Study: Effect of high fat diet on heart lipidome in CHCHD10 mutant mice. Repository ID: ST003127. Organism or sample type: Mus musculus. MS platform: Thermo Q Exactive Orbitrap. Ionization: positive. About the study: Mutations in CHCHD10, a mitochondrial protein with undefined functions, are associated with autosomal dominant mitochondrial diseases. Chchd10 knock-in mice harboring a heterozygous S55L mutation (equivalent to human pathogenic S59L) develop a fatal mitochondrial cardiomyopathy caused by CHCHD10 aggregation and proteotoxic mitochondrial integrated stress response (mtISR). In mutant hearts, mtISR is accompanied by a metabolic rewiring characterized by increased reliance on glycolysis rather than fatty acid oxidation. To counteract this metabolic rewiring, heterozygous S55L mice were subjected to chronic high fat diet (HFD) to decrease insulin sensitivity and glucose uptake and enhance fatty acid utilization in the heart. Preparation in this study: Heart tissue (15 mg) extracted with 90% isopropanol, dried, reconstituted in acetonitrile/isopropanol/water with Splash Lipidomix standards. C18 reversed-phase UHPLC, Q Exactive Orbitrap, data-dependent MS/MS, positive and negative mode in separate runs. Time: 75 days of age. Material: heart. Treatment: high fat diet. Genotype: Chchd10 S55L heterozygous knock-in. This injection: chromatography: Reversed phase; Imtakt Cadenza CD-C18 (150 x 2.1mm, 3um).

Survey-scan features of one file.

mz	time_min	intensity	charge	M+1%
546.487	14.10	2.1e5	1	38
808.511	14.14	1.5e6	1	60
851.248	14.14	4.1e5	1	76
777.522	14.14	2.6e5	-	-
728.520	14.16	4.9e5	-	-
1040.483	14.18	3.9e5	-	-
931.506	14.18	3.5e5	-	-
999.495	14.18	3.4e5	-	-
995.484	14.18	3.2e5	-	-
723.538	14.20	3.5e6	1	44
776.517	14.20	6.2e5	-	-
854.052	14.20	4.4e5	-	-
850.249	14.20	3.9e5	-	-
953.501	14.22	1.5e6	-	-
739.513	14.22	7.1e5	1	52
914.519	14.22	5.9e5	1	83
875.608	14.22	5.1e5	-	-
920.536	14.24	2.0e6	1	62
705.551	14.24	9.4e5	1	58
910.505	14.24	9.3e5	1	80
985.673	14.24	8.7e5	1	49
972.506	14.24	7.4e5	-	-
434.760	14.24	6.9e5	-	-
842.058	14.24	6.5e5	-	-
989.535	14.24	5.4e5	-	-
988.525	14.24	4.8e5	-	-
857.512	14.24	4.3e5	-	-
955.504	14.24	2.0e5	-	-
853.051	14.26	2.3e6	-	-
950.522	14.26	5.3e5	1	62
849.541	14.26	4.4e5	2	120
830.461	14.28	1.2e6	-	-
874.603	14.28	7.2e5	-	-
830.695	14.28	6.2e5	-	-
1022.506	14.28	3.3e5	-	-
834.525	14.30	2.9e6	1	41
888.620	14.30	1.3e6	1	62
954.504	14.30	7.2e5	-	-
826.591	14.30	4.1e5	-	-
768.552	14.30	3.8e5	-	-
